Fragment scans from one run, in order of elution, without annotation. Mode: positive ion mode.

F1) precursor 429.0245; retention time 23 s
103.0131, 6; 131.0069, 2; 132.9867, 53; 133.9903, 3; 136.0624, 13
147.0014, 7; 152.0563, 18; 153.0583, 2; 154.9673, 4; 174.9984, 2
176.9764, 6; 190.9927, 4; 206.0661, 2; 212.0881, 1; 215.0140, 3
218.9848, 4; 234.0852, 4; 235.0716, 2; 236.9976, 100; 238.0018, 7
239.0043, 2; 245.0625, 2; 260.0784, 2; 275.1108, 1; 278.0864, 5
296.0976, 29; 297.1015, 5; 298.1105, 4

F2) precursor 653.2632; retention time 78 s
507.2161, 6; 635.2493, 9; 653.2619, 100

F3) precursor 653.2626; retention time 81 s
129.1059, 3; 491.1232, 5; 507.2020, 8; 635.2516, 8; 636.2475, 3
653.2615, 100

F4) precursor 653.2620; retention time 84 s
491.1326, 5; 507.2093, 6; 538.1655, 5; 635.2474, 12; 653.2620, 100

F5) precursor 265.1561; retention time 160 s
105.0360, 5; 117.0317, 12; 120.0821, 12; 134.0367, 5; 135.0415, 11
145.0292, 18; 149.0599, 21; 150.0612, 5; 163.0395, 20; 177.0555, 100
177.1154, 6; 178.0613, 6

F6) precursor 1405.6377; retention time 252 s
85.0286, 4; 115.0746, 3; 127.0385, 8; 145.0487, 31; 163.0595, 45
164.0631, 3; 167.1056, 4; 271.2045, 9; 289.0903, 6; 289.2148, 100
290.2183, 20; 325.1116, 64; 326.1148, 8; 415.3193, 15; 416.3233, 5
433.3292, 66; 434.3330, 18; 451.2666, 31; 452.2694, 7; 487.1622, 8
595.3808, 79; 596.3843, 29; 597.3868, 6; 757.4326, 39; 758.4351, 17
759.4379, 4; 919.4843, 3; 1405.6404, 9

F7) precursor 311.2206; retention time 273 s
180.0797, 3; 205.0752, 6; 206.0827, 18; 207.0894, 7; 208.0896, 1
217.0746, 3; 221.0684, 2; 232.0619, 3; 233.0680, 1; 234.0769, 4
235.0850, 7; 236.0807, 1; 263.0799, 100; 264.0833, 17; 265.0849, 2
281.0910, 11; 282.0924, 2; 291.0741, 1; 309.0858, 5

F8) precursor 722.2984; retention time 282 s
85.0293, 4; 86.0971, 3; 97.0298, 4; 127.0406, 6; 137.0590, 4
145.0497, 10; 163.0662, 3; 175.0754, 3; 200.0427, 4; 263.0598, 32
271.1998, 3; 272.0615, 3; 273.0282, 3; 344.0848, 100; 345.0865, 9
349.0730, 4; 363.0594, 3; 381.0703, 7; 433.3253, 3; 525.1061, 5
560.2426, 19; 560.7493, 10; 561.2376, 4; 595.3749, 4; 641.2723, 9
641.7722, 9; 687.1607, 8; 722.2966, 86

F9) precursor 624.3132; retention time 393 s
112.0749, 9; 161.0591, 1; 164.1064, 1; 169.0637, 4; 197.0590, 3
199.0744, 5; 227.0694, 38; 228.0728, 6; 312.1581, 72; 313.1619, 14
314.1659, 2; 393.9686, 1; 415.9713, 1; 455.9860, 2; 475.9928, 2
477.9875, 4; 540.0027, 9; 541.0040, 1; 558.0118, 3; 621.8979, 1
622.0256, 100

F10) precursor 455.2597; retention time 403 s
140.0672, 3; 201.0364, 3; 282.2773, 31; 283.2809, 4; 291.1902, 3
455.2596, 100

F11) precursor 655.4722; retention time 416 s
91.0392, 5; 95.0857, 5; 109.1017, 5; 123.1176, 3; 135.0444, 7
137.1326, 2; 145.0493, 5; 151.1454, 2; 163.0591, 8; 208.1689, 3
221.2262, 4; 239.2364, 63; 240.2397, 13; 257.2436, 7; 258.2520, 2
275.2597, 2; 311.2199, 4; 313.2727, 83; 314.2769, 19; 315.2800, 3
330.2057, 100; 331.2101, 12; 331.2842, 21; 332.2870, 7; 352.1879, 2
367.2448, 10; 621.4310, 4; 655.4738, 44

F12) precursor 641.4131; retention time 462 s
259.2068, 1; 277.2143, 2; 587.4185, 1; 605.4364, 100; 606.4384, 43
607.4415, 6; 641.4135, 24

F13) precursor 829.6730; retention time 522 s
95.0852, 3; 97.1007, 4; 121.1006, 8; 123.1177, 4; 135.1175, 10
151.1097, 4; 151.1460, 6; 153.1291, 5; 179.1429, 4; 193.1961, 4
217.1948, 32; 218.1964, 6; 235.2053, 70; 236.2095, 10; 253.2154, 70
254.2187, 11; 271.2269, 15; 469.4038, 16; 470.4049, 5; 487.4132, 72
488.4196, 22; 505.4242, 100; 506.4270, 40; 507.4307, 7; 523.4344, 47
524.4374, 20; 525.4418, 4; 541.4438, 5

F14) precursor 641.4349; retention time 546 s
447.2996, 9; 639.3784, 5; 641.4315, 100

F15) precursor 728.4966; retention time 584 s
99.0784, 6; 108.0839, 5; 117.0909, 10; 137.1069, 7; 157.1208, 4
166.1267, 5; 175.1337, 6; 184.0736, 6; 186.1249, 6; 233.1748, 5
447.2912, 4; 505.3316, 5; 563.3755, 6; 728.4938, 100

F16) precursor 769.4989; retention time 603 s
95.0865, 4; 117.0848, 3; 164.0089, 4; 184.0730, 32; 195.0030, 100
196.0045, 5; 197.0056, 3; 239.2427, 3; 507.2654, 4; 575.5049, 17
576.5074, 6; 597.4813, 8; 598.4844, 4; 625.5027, 4; 627.5350, 5
629.5580, 4; 766.4981, 3; 766.8544, 3; 767.1930, 3; 767.5117, 3
769.4983, 31

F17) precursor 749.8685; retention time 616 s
87.0452, 10; 108.0852, 23; 115.0743, 6; 117.0907, 31; 137.1073, 20
157.1203, 12; 166.1266, 9; 175.1318, 19; 184.0708, 19; 186.1230, 17
195.1484, 8; 233.1742, 10; 313.2691, 12; 337.2715, 8; 371.2281, 7
389.2513, 6; 505.3308, 6; 563.3807, 7; 575.5047, 100; 576.5027, 43
577.5132, 9; 578.5059, 7; 605.5505, 11; 606.5479, 13; 621.4161, 13
679.4691, 7; 737.5051, 7; 746.8490, 10

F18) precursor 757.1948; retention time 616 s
117.0914, 7; 157.1040, 3; 175.1326, 4; 184.0731, 100; 185.0755, 6
186.1223, 5; 313.1975, 5; 380.2429, 4; 389.2509, 6; 409.2672, 9
438.2876, 8; 447.2929, 7; 467.3075, 9; 467.8120, 6; 496.3303, 8
496.8335, 3; 505.3336, 4; 525.3477, 6; 554.3682, 6; 554.8767, 5
563.3759, 7; 583.3954, 4; 612.4102, 5; 679.4575, 4; 737.5007, 4
754.2511, 3; 754.5048, 3; 754.7598, 3

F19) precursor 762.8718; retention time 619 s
117.0912, 10; 157.1207, 6; 184.0741, 100; 185.0791, 14; 371.2433, 7
380.2455, 8; 389.2514, 7; 409.2621, 8; 429.2806, 8; 438.2877, 18
438.7899, 8; 447.2900, 16; 467.3104, 19; 467.8097, 12; 496.3316, 17
505.3322, 10; 525.3506, 9; 525.8526, 12; 554.3750, 9; 555.3792, 6
563.3813, 9; 575.5010, 15; 576.5010, 8; 583.3943, 8; 621.4186, 12
679.4573, 7; 737.5073, 7; 760.5851, 8

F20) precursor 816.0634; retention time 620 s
117.0912, 4; 175.1329, 2; 184.0729, 68; 185.0751, 4; 186.0807, 2
233.1709, 2; 337.1065, 2; 389.2511, 3; 447.2957, 3; 505.3306, 4
679.4557, 4; 737.4946, 2; 764.1849, 4; 764.5226, 12; 764.8579, 5
765.1869, 2; 813.0195, 2; 813.5341, 2; 813.6989, 3; 814.4841, 2
814.5518, 13; 816.0603, 100

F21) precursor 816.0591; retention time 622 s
117.0898, 5; 124.9994, 2; 184.0733, 73; 185.0785, 4; 186.1253, 4
337.1080, 2; 389.2491, 4; 447.2985, 4; 505.3375, 3; 563.3782, 3
679.4484, 2; 737.4895, 3; 738.5146, 2; 764.1855, 7; 764.5179, 6
764.8572, 11; 765.1890, 4; 765.5333, 3; 812.7860, 5; 813.0331, 3
813.5385, 4; 813.6937, 3; 814.5494, 13; 816.0612, 100

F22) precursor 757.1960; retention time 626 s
117.0914, 19; 175.1333, 15; 184.0736, 100; 186.1212, 12; 233.1741, 9
351.2259, 10; 380.2460, 17; 380.7488, 10; 389.2498, 11; 409.2670, 25
409.7687, 8; 438.2856, 26; 438.7865, 13; 447.2909, 17; 467.3068, 27
467.8069, 12; 496.3290, 24; 496.8345, 11; 505.3320, 12; 525.3469, 17
525.8526, 10; 554.3735, 18; 554.8721, 9; 563.3778, 8; 583.3970, 11
621.4161, 9; 679.4652, 11; 737.4970, 14

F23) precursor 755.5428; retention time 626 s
117.0914, 25; 157.1038, 12; 157.1199, 13; 175.1343, 16; 184.0726, 100
186.1231, 17; 313.1977, 13; 351.2208, 17; 380.2455, 33; 380.7510, 12
389.2510, 28; 409.2677, 38; 409.7708, 16; 438.2846, 41; 438.7916, 18
447.2923, 22; 467.3086, 39; 467.8085, 21; 496.3299, 37; 496.8255, 17
525.3501, 31; 525.8486, 17; 554.3646, 21; 554.8733, 14; 563.3708, 14
583.8948, 16; 612.4140, 12; 641.4347, 13

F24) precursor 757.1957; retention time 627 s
117.0912, 17; 175.1342, 12; 184.0736, 100; 186.1234, 14; 233.1789, 10
380.2451, 16; 389.2521, 11; 409.2682, 25; 409.7685, 10; 429.2850, 9
438.2861, 38; 438.7903, 16; 447.2896, 22; 467.3057, 32; 467.8065, 11
496.3290, 29; 496.8319, 11; 505.3340, 17; 525.3489, 20; 525.8449, 9
554.3654, 16; 554.8770, 9; 563.3762, 10; 612.4078, 9; 621.4194, 14
679.4584, 12; 737.5034, 9; 754.2517, 12

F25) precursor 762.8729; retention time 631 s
117.0908, 16; 175.1344, 13; 184.0728, 100; 186.1270, 11; 351.2266, 11
380.2455, 18; 409.2640, 33; 409.7656, 15; 438.2875, 23; 438.7899, 17
439.2967, 11; 447.2944, 16; 467.3109, 26; 467.8098, 19; 496.3260, 24
496.8306, 19; 505.3387, 11; 525.3474, 24; 525.8484, 12; 554.3707, 27
563.3779, 21; 575.5020, 11; 583.3917, 17; 583.8918, 12; 612.4149, 16
621.4159, 18; 679.4561, 21; 737.4999, 21

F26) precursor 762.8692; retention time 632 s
117.0919, 23; 184.0730, 100; 185.0758, 15; 351.2258, 28; 380.2470, 25
389.2481, 21; 409.2652, 44; 409.7665, 15; 429.2783, 16; 438.2870, 38
438.7896, 19; 447.2946, 30; 467.3086, 44; 467.8096, 24; 496.3290, 50
496.8303, 17; 505.3330, 25; 525.3486, 37; 525.8539, 21; 554.3702, 35
554.8821, 17; 563.3768, 20; 575.4962, 15; 621.4232, 22; 641.4337, 14
679.4605, 30; 737.5015, 27; 738.5120, 14

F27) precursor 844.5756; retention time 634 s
115.0619, 2; 115.0742, 3; 117.0916, 3; 175.1364, 3; 177.1141, 3
184.0730, 6; 186.1204, 3; 200.1224, 3; 233.1753, 2; 244.1650, 2
313.2016, 2; 389.2405, 2; 447.2878, 4; 448.2961, 2; 475.2905, 2
481.3006, 2; 505.3435, 4; 679.4639, 4; 737.4997, 4; 795.5450, 2
841.5757, 37; 841.7983, 2; 841.9097, 46; 842.0035, 4; 842.2446, 44
842.5823, 17; 842.9174, 12; 844.5768, 100

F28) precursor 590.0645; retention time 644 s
284.8141, 4; 310.3094, 5; 389.2502, 6; 409.2629, 4; 587.5495, 8
590.0632, 100

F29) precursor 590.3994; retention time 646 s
310.3149, 6; 447.2912, 6; 563.3759, 4; 587.5483, 8; 590.3961, 100

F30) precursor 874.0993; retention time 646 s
115.0747, 2; 117.0937, 2; 157.1221, 4; 175.1326, 4; 190.9039, 3
244.1676, 3; 389.2502, 4; 447.2920, 3; 505.3280, 3; 563.3729, 3
621.4152, 2; 737.5018, 4; 764.1804, 2; 764.8545, 2; 765.1902, 2
795.5390, 3; 796.5410, 2; 831.2930, 2; 853.5906, 2; 870.2564, 4
871.3192, 2; 871.6166, 2; 871.8474, 2; 872.5881, 6; 874.1015, 100

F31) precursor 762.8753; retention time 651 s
157.1034, 33; 157.1215, 35; 175.1337, 57; 184.0738, 100; 233.1748, 37
380.2436, 95; 389.2466, 60; 409.2654, 64; 409.7689, 37; 438.2876, 52
438.7942, 45; 447.2900, 87; 448.2963, 35; 467.3095, 95; 467.8113, 39
496.3256, 80; 496.8300, 39; 505.3336, 64; 525.3446, 53; 554.3748, 63
554.8770, 49; 563.3821, 40; 583.3886, 52; 621.4113, 44; 679.4573, 44
737.4982, 51; 738.5040, 41; 761.2581, 44

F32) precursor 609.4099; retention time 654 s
390.2498, 5; 607.5182, 7; 609.4109, 100

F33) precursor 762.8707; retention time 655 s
115.0750, 35; 117.0922, 84; 157.1033, 38; 157.1221, 44; 175.1322, 65
184.0729, 100; 185.0780, 35; 186.1241, 48; 233.1724, 59; 351.2346, 35
380.2461, 41; 389.2501, 64; 409.2660, 87; 438.2932, 46; 447.2929, 53
467.3094, 53; 467.8091, 68; 468.3105, 43; 496.3249, 62; 525.3536, 87
525.8489, 45; 554.3717, 72; 583.3826, 42; 621.4160, 58; 641.4379, 38
679.4587, 49; 737.5002, 70; 761.2551, 46

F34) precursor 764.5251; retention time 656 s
117.0914, 3; 157.1196, 2; 175.1337, 4; 184.0747, 2; 186.1212, 2
273.1858, 2; 380.2440, 5; 389.2469, 4; 409.2690, 5; 438.2877, 3
438.7932, 3; 447.2905, 2; 467.3069, 5; 467.8125, 3; 496.3320, 6
496.8279, 2; 505.3337, 3; 525.3531, 2; 554.3740, 3; 563.3806, 3
621.4366, 2; 679.4675, 3; 680.4551, 2; 737.5057, 3; 761.2577, 2
761.5175, 3; 762.1801, 2; 764.5226, 100

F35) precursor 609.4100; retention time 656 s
447.2928, 4; 609.4102, 100

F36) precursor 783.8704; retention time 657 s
117.0916, 3; 175.1329, 3; 184.0723, 12; 233.1748, 3; 244.1646, 3
380.2390, 3; 389.2562, 4; 400.2584, 2; 409.2601, 3; 438.2879, 4
438.7905, 4; 447.2996, 2; 467.3106, 4; 467.8109, 3; 496.3283, 5
496.8265, 4; 505.3321, 2; 525.3464, 6; 554.3671, 4; 563.3751, 4
583.3898, 5; 621.4169, 2; 679.4589, 3; 764.1861, 2; 764.5311, 2
780.2761, 3; 780.5240, 3; 783.8704, 100

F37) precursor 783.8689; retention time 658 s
115.0769, 2; 117.0921, 2; 157.1238, 2; 175.1327, 2; 184.0718, 7
371.2413, 2; 380.2483, 3; 389.2544, 2; 409.2650, 7; 438.2867, 4
447.2843, 3; 467.3086, 4; 496.3271, 4; 496.8251, 3; 505.3357, 2
525.3477, 4; 525.8481, 3; 554.3723, 4; 563.3717, 2; 583.3992, 2
583.8851, 2; 612.9125, 2; 621.4120, 3; 641.4244, 2; 679.4593, 3
780.0179, 2; 780.2852, 2; 783.8703, 100

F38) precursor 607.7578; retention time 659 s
117.0905, 53; 447.2894, 84; 563.3759, 59; 605.4163, 100

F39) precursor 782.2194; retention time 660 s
117.0909, 82; 184.0733, 98; 351.2190, 48; 380.2439, 47; 380.7431, 46
409.2649, 100; 409.7704, 37; 429.2791, 38; 438.2830, 57; 447.2925, 62
467.3083, 94; 496.3283, 45; 496.8277, 50; 505.3250, 36; 525.3468, 70
554.3671, 59; 554.8767, 44; 583.9050, 33; 641.4297, 34; 670.4642, 39
679.4750, 49; 737.5060, 54; 778.5375, 35; 779.5204, 61; 779.7635, 75
780.0170, 72; 780.2713, 77; 780.5165, 45

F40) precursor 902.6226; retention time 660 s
115.0758, 2; 117.0889, 3; 157.1244, 7; 175.1330, 6; 186.1218, 3
302.2018, 2; 389.2543, 3; 447.2943, 4; 505.3307, 3; 563.3773, 3
564.3768, 2; 621.4172, 6; 679.4613, 3; 737.4990, 3; 842.9204, 2
850.9127, 2; 851.5656, 3; 851.9184, 2; 899.6104, 5; 899.9399, 6
900.2676, 3; 900.5511, 2; 900.6194, 5; 902.6174, 100

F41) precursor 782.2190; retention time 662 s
117.0897, 50; 184.0729, 54; 351.2297, 44; 380.2466, 35; 389.2516, 46
409.2676, 91; 409.7672, 37; 429.2809, 28; 438.2837, 66; 447.2899, 51
467.3070, 79; 467.8067, 43; 496.3268, 55; 496.8275, 34; 505.3344, 30
525.3505, 84; 525.8526, 30; 554.3729, 47; 563.3636, 29; 583.4023, 38
612.4113, 29; 621.4142, 48; 679.4589, 45; 737.4926, 55; 779.5180, 43
779.7713, 78; 780.0260, 61; 780.2733, 100

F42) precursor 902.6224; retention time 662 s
679.4579, 3; 795.5361, 3; 842.5935, 4; 850.9301, 4; 851.2411, 8
851.9189, 4; 860.8136, 3; 899.6094, 13; 899.9417, 9; 900.2804, 8
900.5853, 5; 900.6287, 4; 902.6204, 100

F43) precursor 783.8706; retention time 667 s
117.0907, 1; 186.1231, 2; 351.2259, 2; 380.2453, 4; 380.7450, 2
389.2515, 3; 409.2677, 5; 409.7701, 2; 438.2863, 5; 438.7914, 2
447.2906, 3; 467.3076, 6; 467.8116, 3; 496.3271, 5; 496.8320, 2
505.3329, 2; 525.3492, 4; 525.8522, 2; 554.3693, 3; 554.8702, 2
563.3710, 2; 583.3878, 3; 612.4104, 3; 621.4196, 2; 679.4581, 3
737.4982, 3; 780.2798, 2; 783.8693, 100

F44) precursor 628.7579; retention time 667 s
389.2458, 4; 447.2879, 4; 496.3367, 5; 563.3718, 4; 628.7571, 100

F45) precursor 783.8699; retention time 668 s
117.0899, 3; 157.1014, 2; 157.1233, 2; 184.0718, 2; 380.2444, 3
380.7458, 2; 389.2521, 2; 409.2656, 4; 409.7669, 3; 438.2846, 4
438.7872, 3; 447.2893, 3; 467.3110, 7; 467.8101, 4; 496.3274, 5
496.8298, 3; 505.3324, 3; 525.3491, 4; 525.8547, 2; 554.3697, 3
554.8713, 2; 563.3736, 2; 583.3877, 3; 612.4084, 2; 679.4626, 3
737.4976, 3; 780.0201, 2; 783.8699, 100

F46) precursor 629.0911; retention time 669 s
117.0899, 3; 175.1310, 2; 331.2145, 2; 389.2476, 3; 447.2904, 6
505.3395, 3; 554.8630, 2; 563.3853, 2; 612.4097, 2; 622.4241, 2
629.0904, 100

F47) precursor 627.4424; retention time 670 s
117.0925, 24; 175.1394, 18; 244.1696, 16; 342.2330, 18; 380.2432, 17
409.2715, 33; 438.2862, 31; 447.2944, 35; 467.3048, 20; 496.3238, 16
505.3340, 39; 525.3442, 18; 563.3732, 23; 621.4167, 26; 624.0332, 100
625.0414, 25

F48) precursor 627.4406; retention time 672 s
117.0903, 18; 313.1980, 19; 387.2236, 19; 409.2675, 24; 438.2927, 29
447.2915, 25; 448.2909, 25; 467.2992, 38; 496.3256, 19; 505.3348, 23
554.3696, 25; 563.3712, 26; 624.0274, 100; 625.3912, 19

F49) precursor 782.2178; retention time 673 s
117.0917, 29; 175.1330, 23; 186.1230, 22; 380.2460, 43; 389.2495, 37
409.2656, 64; 438.2854, 100; 438.7902, 39; 447.2917, 36; 467.3095, 78
467.8109, 34; 496.3298, 80; 496.8306, 47; 505.3349, 36; 525.3497, 59
525.8515, 34; 554.3688, 46; 554.8711, 37; 563.3715, 24; 583.3904, 33
583.8953, 23; 612.4137, 34; 621.4158, 29; 679.4620, 38; 737.5013, 40
779.5228, 36; 779.7755, 33; 780.0243, 48

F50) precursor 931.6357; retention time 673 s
157.1223, 3; 215.1481, 4; 389.2522, 3; 447.2872, 3; 505.3343, 5
563.3597, 4; 577.5138, 3; 604.5403, 2; 621.4232, 3; 679.4601, 3
911.6321, 3; 928.6241, 3; 929.6213, 3; 931.6357, 100

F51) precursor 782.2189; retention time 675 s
117.0921, 45; 380.2454, 51; 380.7485, 27; 389.2504, 30; 409.2657, 69
409.7712, 27; 438.2860, 86; 438.7878, 44; 447.2917, 46; 467.3067, 100
467.8125, 42; 496.3293, 88; 496.8305, 33; 505.3313, 46; 525.3516, 61
525.8515, 34; 554.3696, 54; 554.8715, 33; 563.3710, 36; 583.3889, 57
583.8969, 29; 621.4143, 24; 679.4567, 44; 737.4980, 50; 779.5253, 29
779.7711, 48; 780.0302, 41; 780.2752, 26

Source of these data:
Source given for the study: food metagenome
Mass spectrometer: maXis
Run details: method: C18 reverse phase UHPLC, ESI positive, Bruker maXis impact HD; extract: ethanol-water (19:1); material: Hot_pepper_sauce; food category: food_source_plant; setting: solid material, frozen
Title: GFOP - Food - Beverage - Data set 1
Tags: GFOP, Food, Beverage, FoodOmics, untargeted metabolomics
